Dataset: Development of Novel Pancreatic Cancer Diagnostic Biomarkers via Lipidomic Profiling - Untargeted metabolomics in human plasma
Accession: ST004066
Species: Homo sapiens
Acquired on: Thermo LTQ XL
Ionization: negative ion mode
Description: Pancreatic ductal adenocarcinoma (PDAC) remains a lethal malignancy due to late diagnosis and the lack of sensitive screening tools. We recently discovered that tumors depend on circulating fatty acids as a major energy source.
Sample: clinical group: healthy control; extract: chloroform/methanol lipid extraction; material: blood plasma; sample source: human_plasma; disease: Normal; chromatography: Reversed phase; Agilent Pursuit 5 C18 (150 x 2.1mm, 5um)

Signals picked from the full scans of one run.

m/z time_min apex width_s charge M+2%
181.0 6.25 2.0e4 11 - -
173.1 6.26 7.4e4 49 - -
341.3 6.27 1.7e4 7 - -
257.2 6.30 3.1e4 13 - -
215.2 6.33 2.8e4 4 - -
243.2 6.35 2.8e4 17 - -
733.5 6.37 6.5e4 6 1 -
201.1 6.38 3.6e4 13 - -
774.5 6.38 3.4e4 7 - -
215.2 6.41 2.6e4 13 - -
383.4 6.43 1.8e4 5 - -
824.5 6.51 9.9e4 9 1 -
800.5 6.60 2.9e4 6 1 -
826.6 6.62 3.4e4 6 1 -
737.5 6.67 1.0e4 6 - -
747.6 6.70 2.7e5 8 1 10
850.6 6.81 7.3e4 9 1 16
773.6 6.86 1.3e4 6 - -
776.5 6.87 1.8e4 6 - -
187.1 6.87 1.2e4 13 - -
826.6 6.93 1.2e5 7 1 13
582.5 6.93 8.7e3 3 - -
163.0 6.94 6.7e3 5 - -
852.6 7.00 7.8e3 6 - -
802.6 7.11 1.5e5 12 1 12
233.2 7.12 7.9e3 29 - -
746.5 7.18 1.6e4 6 - -
250.1 7.22 1.3e5 15 1 -
239.1 7.22 1.8e4 11 - -
138.0 7.22 1.5e4 5 - -
173.1 7.23 4.2e4 14 - -
187.1 7.23 2.8e4 11 - -
201.1 7.23 2.2e4 11 - -
159.1 7.23 1.9e4 10 - -
145.1 7.23 1.7e4 12 - -
852.6 7.30 2.5e4 6 - -
271.2 7.34 2.2e4 12 - -
722.5 7.37 6.0e5 4 1 10
828.6 7.37 5.6e4 18 - -
423.4 7.37 5.2e4 9 - -
772.5 7.37 5.1e4 4 - -
764.5 7.37 4.9e4 4 - -
243.2 7.37 3.1e4 6 - -
395.4 7.38 6.4e4 9 - -
327.3 7.38 4.5e4 11 - -
313.3 7.38 3.8e4 11 - -
271.2 7.38 3.8e4 10 - -
369.3 7.38 3.1e4 11 - -
439.4 7.38 3.1e4 9 - -
113.0 7.44 7.2e5 8 - -
748.5 7.44 5.5e5 8 1 10
381.4 7.44 5.7e4 9 - -
409.4 7.44 5.2e4 9 - -
437.4 7.44 4.0e4 8 - -
257.2 7.44 3.3e4 9 - -
453.4 7.44 3.3e4 8 - -
285.2 7.46 3.8e4 11 - -
299.3 7.47 4.0e4 14 - -
341.3 7.47 3.5e4 11 - -
355.3 7.47 3.3e4 11 - -
187.1 7.48 3.3e4 17 - -
698.5 7.49 1.6e5 5 1 -
243.2 7.49 4.8e4 7 - -
271.2 7.49 3.4e4 8 - -
243.2 7.50 3.1e4 10 - -
187.1 7.55 3.1e4 9 - -
812.6 7.55 2.1e4 4 - -
201.1 7.56 2.5e4 8 - -
138.0 7.56 1.8e4 6 - -
239.1 7.56 1.8e4 44 - -
775.6 7.60 7.2e4 6 1 -
778.6 7.64 1.8e4 6 - -
878.6 7.67 2.5e4 7 1 -
748.5 7.73 7.8e3 5 - -
804.6 7.77 1.3e5 10 1 13
131.1 7.77 7.4e3 5 - -
250.1 7.92 1.3e5 133 1 -
854.6 7.92 6.5e4 8 1 -
313.3 7.94 9.5e3 9 - -
830.6 8.06 1.1e5 16 1 13
774.5 8.19 1.6e4 4 - -
201.1 8.21 3.1e4 7 - -
243.2 8.23 3.2e4 14 - -
173.1 8.26 7.5e4 8 - -
215.2 8.28 3.3e4 11 - -
131.1 8.28 2.0e4 13 - -
201.1 8.29 4.0e4 7 - -
750.5 8.38 4.4e4 10 1 -
857.6 8.45 1.9e4 8 - -
239.1 8.46 1.7e4 13 - -
173.1 8.48 7.1e4 10 - -
251.1 8.48 1.6e4 5 - -
856.6 8.49 3.6e4 12 - -
131.1 8.53 2.2e4 31 - -
173.1 8.54 9.3e4 7 - -
201.1 8.54 4.4e4 14 - -
243.2 8.54 3.8e4 23 - -
201.1 8.60 4.7e4 4 - -
327.3 8.61 2.2e4 46 - -
243.2 8.62 4.2e4 25 - -
